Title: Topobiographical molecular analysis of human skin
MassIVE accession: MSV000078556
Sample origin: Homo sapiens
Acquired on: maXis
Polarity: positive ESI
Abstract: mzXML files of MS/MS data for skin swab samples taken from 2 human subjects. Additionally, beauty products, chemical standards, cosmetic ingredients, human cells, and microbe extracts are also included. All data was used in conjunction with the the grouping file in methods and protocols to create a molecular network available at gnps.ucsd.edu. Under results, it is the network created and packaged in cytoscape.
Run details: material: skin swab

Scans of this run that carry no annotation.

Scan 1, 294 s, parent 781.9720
below 10%: m/z 178.1133 218.1062 261.1396 265.1646 375.1997 710.8808 732.8395
10-30%: m/z 95.0522 127.1137 133.0823 155.0756 172.1434 177.1093 219.1262 287.1463 392.2799 393.2039 551.3260 591.2783 626.5749 631.8912 665.6960 668.8442 693.6056 694.0245 715.3511 720.4116 739.4446 740.4244 763.3166 770.9713 771.4898
30-70%: m/z 779.9975
above 70% of base peak: m/z 171.1390 779.4887 781.9667

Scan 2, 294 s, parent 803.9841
below 10%: m/z 111.0403 115.0800 127.1137 135.0985 177.1113 219.1233 221.1365 243.1159 268.9562 332.1793 369.2347 526.2985 528.9131 548.2773 566.3797 575.3195 650.7258 697.2336 762.4270 783.2023 793.0042 793.5294 795.9486
10-30%: m/z 133.0851 172.1398 419.2283 525.2816 545.3484 563.3320 608.3752 793.9816 795.4523
30-70%: m/z 801.4988 802.0005 803.9776
above 70% of base peak: m/z 171.1369

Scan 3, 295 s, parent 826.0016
10-30%: m/z 127.1103 172.1419 199.1241 205.1104 215.1651 239.1556 243.1151 399.2047 431.2593 437.2264 459.2771 519.3180 569.3128 582.2495 614.3621 623.3337 662.0481 715.6995 729.2480 750.3478 764.8876 776.8492 784.4597 784.9495 803.9684 805.3671 808.8295 811.2682 814.9979 817.4896 817.9897
30-70%: m/z 133.0845 824.4720
above 70% of base peak: m/z 171.1393 823.5107 824.0098

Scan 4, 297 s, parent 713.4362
below 10%: m/z 127.1136 133.0858 155.0682 177.1158 207.1429 221.1320 259.1898 261.1371 277.1934 299.1768 299.8787 303.2148 306.1705 385.2278 393.2083 419.0124 437.2383 439.2411 475.2958 476.2788 520.3228 578.3752 587.3284 685.0083 704.9422
10-30%: m/z 172.1402
30-70%: m/z 713.4314
above 70% of base peak: m/z 171.1386

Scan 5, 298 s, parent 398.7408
below 10%: m/z 111.0403 133.0829 138.0445 151.0956 174.0714 181.0522 208.1025 216.0819 230.8539 238.1036 250.1604 252.1201 260.1220 271.1483 277.1080 279.2051 293.1686 306.1739 317.1948 321.8860 327.1704 337.2021 343.2197 359.1575 359.2141 376.1315 379.2302 387.7451 390.7258 391.2212
10-30%: m/z 127.1101 243.1243 388.7496 396.2621
30-70%: m/z 390.2238
above 70% of base peak: m/z 171.1378

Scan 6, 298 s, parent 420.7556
below 10%: m/z 171.1928 173.1415 203.0797 236.9991 252.1214 273.0635 302.8538 330.1675 331.1834 333.9498 348.1656 365.1087 368.2076 381.8714 385.2363 390.2405 393.4343 413.2378 418.2769
10-30%: m/z 127.1130 172.1411 343.2148 409.7603 410.2593 410.7653
30-70%: m/z 412.7386 420.7508
above 70% of base peak: m/z 171.1378 412.2365

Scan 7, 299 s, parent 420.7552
below 10%: m/z 100.0471 109.1024 127.1107 177.1042 197.1035 214.0960 221.1395 230.1051 233.0690 241.1364 251.0918 260.1089 285.1695 401.7636 410.7576 412.6954 415.2559 418.7756
10-30%: m/z 172.1400 410.2604 413.2353
30-70%: m/z 412.7431
above 70% of base peak: m/z 171.1378 412.2377

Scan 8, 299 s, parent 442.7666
below 10%: m/z 111.0420 173.1465 236.7908 259.1927 271.1644 303.1407 305.1636 315.1723 387.2342 391.1893 420.3682 423.2632 429.2483 441.1552
10-30%: m/z 133.0865 172.1441 347.1680 432.2705 432.7765 435.2516 440.2791
30-70%: m/z 431.7741 434.7549 442.7615
above 70% of base peak: m/z 171.1386 434.2517

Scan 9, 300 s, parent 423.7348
below 10%: m/z 109.0671 133.0876 134.0880 139.9664 153.0543 163.0966 173.0759 173.1439 177.1114 197.1036 221.1394 222.1440 226.9523 231.1256 261.1344 263.1447 295.1905 303.1391 305.1608 326.1443 340.8771 360.1903 360.2167 380.8732 382.7924 393.2013 411.2306 412.2358 412.7438 420.7471 421.2518 421.3307 421.7505
10-30%: m/z 172.1412 423.7333
above 70% of base peak: m/z 171.1375

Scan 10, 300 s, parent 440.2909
below 10%: m/z 101.0239 109.0954 155.0754 173.0785 173.1447 177.1105 223.0516 228.1399 230.1141 260.1106 271.1545 306.6713 331.1735 360.2053 360.7187 369.2227 391.1871 407.2288 419.2294 423.2590 423.7576 433.9895
10-30%: m/z 127.1128 172.1414 432.2732 432.7750 433.2852 435.2516 440.2853
30-70%: m/z 431.7711 434.7499
above 70% of base peak: m/z 171.1379 434.2497

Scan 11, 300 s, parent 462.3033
below 10%: m/z 99.0513 111.0446 127.1127 133.0834 155.0729 203.0767 274.1419 282.1225 285.1594 287.1437 293.1689 313.2024 337.7130 340.6862 378.7403 413.2507
10-30%: m/z 172.1421 293.6775 390.7333 445.2876 454.2867 455.2975
30-70%: m/z 453.7847 456.2666 456.7650 462.2998
above 70% of base peak: m/z 171.1375

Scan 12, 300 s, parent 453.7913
below 10%: m/z 99.0430 110.1015 156.0673 195.1296 263.1414 272.1703 274.1287 285.1628 298.0015 303.1420 309.1377 319.9268 337.7075 356.7235 359.2174 367.1131 375.1177 382.2207 385.3327 391.2404 391.3898 391.7282 393.1973 410.2474 413.2650 429.2725 445.2546 451.2193
10-30%: m/z 172.1414 335.2186 445.7647
30-70%: m/z 453.7871
above 70% of base peak: m/z 171.1381

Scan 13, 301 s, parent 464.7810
below 10%: m/z 99.0474 243.1248 393.2087 445.7716 457.2652 462.2984 462.7998
10-30%: m/z 172.1422 453.7874 454.2880 456.2647 456.7617 464.7751
above 70% of base peak: m/z 171.1378

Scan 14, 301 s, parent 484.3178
below 10%: m/z 99.0443 111.0445 127.1136 155.0721 157.0052 157.0924 169.1233 197.0787 252.1201 304.1318 307.1766 347.1627 381.7316 401.2533 412.7281 456.2699 467.2927 476.7969 478.7849 479.2811 481.2684
10-30%: m/z 172.1405 476.3043 478.2772
30-70%: m/z 484.3134
above 70% of base peak: m/z 171.1393 475.8007

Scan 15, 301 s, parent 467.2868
below 10%: m/z 155.0715 161.1224 172.1441 173.1415 219.1172 285.1593 307.1732 349.2162 351.2042 381.2190 393.2098 404.2271 456.2596 456.7647 457.2666 464.2647 465.7789
10-30%: m/z 133.0858 464.7726 465.2762
above 70% of base peak: m/z 171.1384

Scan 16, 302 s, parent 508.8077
below 10%: m/z 127.1081 177.1109 215.1669 260.1079 263.1475 287.1407 314.7974 315.1797 329.1821 434.7566 461.9570 481.2578 489.2867 498.8171
10-30%: m/z 133.0856 172.1401 498.3180 500.2892 500.7948 506.8299
30-70%: m/z 497.8117 506.3247
above 70% of base peak: m/z 171.1380 508.8034

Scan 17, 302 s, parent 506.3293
below 10%: m/z 122.0917 175.0959 205.1390 243.1246 260.1118 263.1095 304.1284 328.8755 349.1866 403.7303 419.2241 421.8538 423.2883 435.2335 445.7274 453.2047 459.2156 494.2829 498.1447 500.7186 501.2956
10-30%: m/z 133.0888 172.1401 274.1422 498.3101 498.8185 500.7942
30-70%: m/z 497.8120 500.2892
above 70% of base peak: m/z 171.1380 506.3279

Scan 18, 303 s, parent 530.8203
below 10%: m/z 100.0492 129.0554 197.1596 221.1379 241.1368 382.2212 391.1920 404.2378 458.7237 479.2489 501.2825 503.3042 519.3283 523.2707 523.3038 524.7987 528.6157 528.7437
10-30%: m/z 127.1154 133.0869 172.1395 511.0198 519.8189 520.3281 520.8268 522.3018 522.7987
30-70%: m/z 171.1377 528.3405 528.8403
above 70% of base peak: m/z 530.8141

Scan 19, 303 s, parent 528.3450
below 10%: m/z 215.1623 296.1446 303.1722 318.6660 359.2216 437.2329 447.9633 501.2869 521.8313
10-30%: m/z 113.0606 127.1079 155.0632 172.1402 200.9520 272.1576 311.8917 315.1727 315.6812 331.1798 335.2190 349.1754 362.1895 391.1846 457.2770 458.2256 493.9868 510.4806 519.3228 520.8173 522.8065 525.2886
30-70%: m/z 519.8242 520.3274 522.2990
above 70% of base peak: m/z 171.1362 528.3396

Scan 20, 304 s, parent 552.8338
below 10%: m/z 127.1091 131.0711 133.0844 342.8368 351.7100 382.8395 395.2702 447.1389 527.4929 538.4984 542.8327 544.8169 545.3110
10-30%: m/z 177.1127 303.2176 526.9921 528.0171 542.3392 550.8574
30-70%: m/z 171.1367 541.8395 544.3071
above 70% of base peak: m/z 550.3507 552.8287

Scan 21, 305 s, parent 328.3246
below 10%: m/z 97.1022 149.0571 197.9729 214.2215 244.1067 249.0486 267.2704 268.9366 281.9260 286.2855 287.0330 287.2922 290.8959 291.2079 303.2950
10-30%: m/z 285.2755
above 70% of base peak: m/z 328.3214

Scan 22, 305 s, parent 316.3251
below 10%: m/z 105.0325 144.1371 150.0642 163.1503 202.9107 208.9440 235.9874 263.0904 272.2918 314.2980
10-30%: m/z 149.0590
above 70% of base peak: m/z 316.3209

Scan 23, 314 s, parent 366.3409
below 10%: m/z 93.0699 187.9349 263.0061 305.8573 324.0403 364.3170
above 70% of base peak: m/z 366.3367

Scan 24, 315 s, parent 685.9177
10-30%: m/z 111.0402 175.1011 200.1715 221.1510 245.1481 298.1767 331.1724 375.2004 397.1378 415.2845 416.2574 533.7519 552.6426 555.7223 557.2606 604.8636 626.7285 632.2154 641.3260 642.3716 644.8583 647.7811 655.3586 666.9937 671.3859 675.4251 675.8648 677.9016 678.3792 679.3615
30-70%: m/z 133.0810 674.9249 683.9351
above 70% of base peak: m/z 199.1709 683.4353 685.9152

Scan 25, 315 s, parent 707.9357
10-30%: m/z 107.9633 121.0569 177.1089 200.1712 230.1142 243.1184 349.1735 350.1841 371.2413 403.3626 419.1383 428.7704 481.2595 587.3553 615.0866 621.8256 633.4257 643.7653 657.4317 662.2834 674.5630 691.9878 696.9356 697.4237 699.9075 700.4258 705.3877 706.1119
30-70%: m/z 705.9594
above 70% of base peak: m/z 199.1697 705.4532

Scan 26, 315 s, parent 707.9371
below 10%: m/z 111.0444 137.0581 155.1399 217.1118 222.0138 367.8413 503.3275 555.8489 624.7393 630.7167 641.3312 662.5547 680.4729 703.4783 704.8870
10-30%: m/z 201.1746 221.1360 261.1330 524.7463 666.3830 678.8350 696.9385 697.9302 699.4141
30-70%: m/z 705.4535 705.9492
above 70% of base peak: m/z 199.1686 707.9270

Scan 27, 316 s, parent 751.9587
10-30%: m/z 117.0525 124.0745 193.1187 199.0952 201.1114 204.0810 239.1433 261.1407 283.1756 287.1514 306.1560 353.1841 393.2067 438.2664 567.8422 569.3260 597.2988 617.8066 620.8148 649.8058 677.1008 710.8994 711.9036 721.3985 722.3226 742.4420 744.4456 749.2972
30-70%: m/z 133.0871 200.1741 740.9590 749.4049
above 70% of base peak: m/z 199.1677 749.4741 749.9816 751.9586

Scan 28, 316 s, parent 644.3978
10-30%: m/z 145.0692 159.9258 177.1115 195.1297 205.0905 225.1083 243.1197 305.1590 334.9750 345.1560 349.1641 372.1819 393.2133 414.2157 439.7577 461.9568 464.9571 469.2023 574.2560 602.7112 620.6068 624.6449 633.3799 634.8712 634.9379 641.3945 642.6259 642.7849
30-70%: m/z 200.1719 633.8817 634.3828 641.3561 641.8975 642.8828
above 70% of base peak: m/z 199.1678 642.3854

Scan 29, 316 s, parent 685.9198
below 10%: m/z 113.0563 151.0955 261.1234 305.1512 313.1569 327.2082 515.8307 547.3395 558.7918 599.3024 645.3553 652.3846 653.3431 655.3689 675.2014 675.9210 676.4181 683.2815 683.7337 683.8481
10-30%: m/z 133.0835 200.1746 597.8140 622.3464 674.9230 677.4012 677.8881
30-70%: m/z 683.9410
above 70% of base peak: m/z 199.1676 683.4377 685.9149

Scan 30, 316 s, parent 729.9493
below 10%: m/z 131.0710 171.1407 217.1021 285.1294 437.2282 579.3029 609.2429 685.8981 690.8431 704.3223 721.3985 722.9426 726.3732
10-30%: m/z 95.0482 133.0865 199.0961 200.1711 481.2565 569.3103 688.3815 694.8150 700.3022 711.9619 718.9559 719.4477 719.9415 720.4590 721.4418 721.8952 721.9410 728.2230 728.3981
30-70%: m/z 727.4622 727.9724
above 70% of base peak: m/z 199.1701 729.9398

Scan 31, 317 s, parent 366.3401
below 10%: m/z 120.1051 194.1949 264.9637 290.2856 292.2637 304.2704 304.9470 364.1709
above 70% of base peak: m/z 366.3356

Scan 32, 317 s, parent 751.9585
below 10%: m/z 134.0881 155.0705 177.1098 199.1017 263.1351 265.1352 305.1600 327.1830 349.1864 463.2525 481.2590 485.3199 583.9730 597.8334 621.9001 631.3710 642.3486 696.8603 707.3594 732.4413 739.3549 749.6183 750.3793
10-30%: m/z 133.0855 200.1711 306.1495 331.1812 525.2731 621.3251 710.8960 740.9606 749.9002
30-70%: m/z 749.4709 749.9836
above 70% of base peak: m/z 199.1701 751.9547

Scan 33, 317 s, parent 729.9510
below 10%: m/z 119.0507 197.1093 201.1774 221.1337 283.1722 523.8176 591.2841 597.2891 682.8347 689.4329 692.5790 696.3671 711.3096 712.3598 720.8166 722.9372 723.9586
10-30%: m/z 133.0847 155.1413 177.1089 200.1761 287.1425 349.1804 437.2368 695.3654 711.7179 718.9490 719.9617 721.4289 727.3983
30-70%: m/z 727.9638
above 70% of base peak: m/z 199.1689 727.4643

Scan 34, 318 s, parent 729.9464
below 10%: m/z 111.0476 155.1413 177.1108 199.1241 243.1165 305.1569 393.2075 513.7646 515.2527 558.2700 591.8400 600.3636 611.8513 625.8826 685.7833 688.3953 696.9230 707.8881 718.5656 719.9538 722.9423 727.1125 728.0579
10-30%: m/z 133.0856 199.0932 200.1737 437.2451 718.9421 719.4485 721.4258
30-70%: m/z 727.9647
above 70% of base peak: m/z 199.1702 727.4609 729.9401

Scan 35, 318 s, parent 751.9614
below 10%: m/z 133.0872 137.1465 155.0697 155.1418 199.0932 350.1677 515.7087 525.2838 555.8722 569.3132 576.1201 623.3534 629.1297 642.3232 682.3538 688.1073 698.6772 700.8597 739.2032 741.9655 743.4360 745.5682 746.1872
10-30%: m/z 177.1129 200.1722 243.1258 261.1312 349.1772 394.2191 481.2620 619.3145 741.4596 743.9439
30-70%: m/z 749.4755
above 70% of base peak: m/z 199.1701 749.9780

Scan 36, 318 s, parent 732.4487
below 10%: m/z 87.0427 99.0414 134.0915 137.0604 195.1269 289.1552 303.1131 393.2921 548.8307 609.3114 619.5025 623.8251 641.3310 643.3516 662.9742 666.8036 722.4279 728.6949 728.7347 729.0370 730.3288 730.7699
10-30%: m/z 155.0705 200.1708 437.2380 547.2808 570.3224 666.3828 710.4113 721.4346 721.9252 729.4109
30-70%: m/z 730.9462
above 70% of base peak: m/z 199.1691 729.9427 730.4395

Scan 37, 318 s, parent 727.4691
below 10%: m/z 476.9772
10-30%: m/z 133.0870 133.1091 134.0904 153.0544 155.0664 177.1150 261.1339 437.2384 463.2609 525.2711 555.2911 555.7410 567.6857 589.3613 594.3771 599.8036 628.6461 641.3626 643.8055 644.2142 685.3752 689.4281 698.3619 710.4188 710.9806 718.9602 719.4413 719.9393 721.4187 722.1674 723.6855 725.7729
above 70% of base peak: m/z 199.1714 727.4643

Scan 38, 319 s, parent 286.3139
below 10%: m/z 179.9645 246.9756 284.2905
above 70% of base peak: m/z 286.3096

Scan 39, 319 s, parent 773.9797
below 10%: m/z 95.0850 144.0723 151.0857 164.2005 188.1066 195.1269 201.1660 206.8967 243.1215 261.1405 287.1640 420.2298 437.2391 481.2563 571.5433 609.3016 635.3947 660.3405 698.9189 708.4118 732.4235 734.5834 756.5251 762.9661 770.5723 770.6220 771.3347
10-30%: m/z 133.0849 137.0604 177.1141 283.1737 763.4811
30-70%: m/z 200.1734 771.4885 771.9893
above 70% of base peak: m/z 199.1693

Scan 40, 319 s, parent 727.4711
below 10%: m/z 107.0707 217.1058 233.0793 317.1237 375.1898 393.2080 467.2232 597.8138 610.3129 623.3832 639.3638 647.9183 660.0033 664.4134 666.3930 676.2783 685.3824 685.8718 689.7824 705.8530 719.4540 720.4608
10-30%: m/z 133.0864 200.1734 239.1494 419.2317 718.9512 721.4171 721.9445
30-70%: m/z 727.4659
above 70% of base peak: m/z 199.1706
